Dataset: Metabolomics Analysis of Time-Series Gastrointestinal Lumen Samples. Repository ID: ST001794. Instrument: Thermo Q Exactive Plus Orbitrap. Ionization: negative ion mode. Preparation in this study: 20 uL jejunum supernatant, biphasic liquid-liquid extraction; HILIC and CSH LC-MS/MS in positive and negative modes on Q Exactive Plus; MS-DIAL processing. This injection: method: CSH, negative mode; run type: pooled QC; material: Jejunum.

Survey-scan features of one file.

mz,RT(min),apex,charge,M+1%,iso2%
977.7598,11.91,1.5e5,-,-,-
336.9633,11.92,2.7e5,-,-,-
276.9421,11.92,2.2e5,-,-,-
213.0147,11.92,1.9e5,-,-,-
391.4267,11.92,1.3e5,-,-,-
212.0135,11.92,5.9e5,-,-,-
441.2797,11.92,1.4e5,-,-,-
358.9452,11.93,2.7e5,-,-,-
137.0260,11.93,2.1e5,-,-,-
316.9839,11.94,1.8e5,-,-,-
140.9861,11.95,2.7e5,-,-,-
212.0484,11.96,1.8e5,-,-,-
320.9702,11.96,1.7e5,-,-,-
215.0808,11.96,1.6e5,-,-,-
143.9899,11.97,1.9e5,-,-,-
212.1028,11.97,1.7e5,-,-,-
212.0121,11.99,2.3e5,-,-,-
558.3273,11.99,1.5e5,-,-,-
208.9333,12.00,1.2e5,-,-,-
146.0233,12.01,1.4e5,-,-,-
212.9261,12.02,2.5e5,-,-,-
620.4625,12.02,2.1e5,-,-,-
115.0748,12.02,1.4e5,-,-,-
819.6381,12.04,5.7e5,-,-,-
705.5516,12.04,3.1e5,1,51,-
933.7239,12.04,3.0e5,1,70,-
439.2825,12.04,3.0e5,-,-,-
885.9362,12.04,2.6e5,1,55,-
482.3320,12.04,2.2e5,-,-,-
347.0103,12.04,1.9e5,-,-,-
672.4139,12.04,1.4e5,-,-,-
941.7826,12.05,3.5e5,1,47,-
1001.8044,12.05,3.2e5,-,-,-
417.3210,12.05,3.1e5,-,-,-
821.6399,12.05,2.6e5,-,-,-
892.6796,12.05,1.9e5,1,81,-
511.0158,12.05,1.6e5,-,-,-
304.2107,12.05,1.9e5,-,-,-
198.0582,12.06,2.2e5,-,-,-
148.1116,12.07,1.6e5,-,-,-
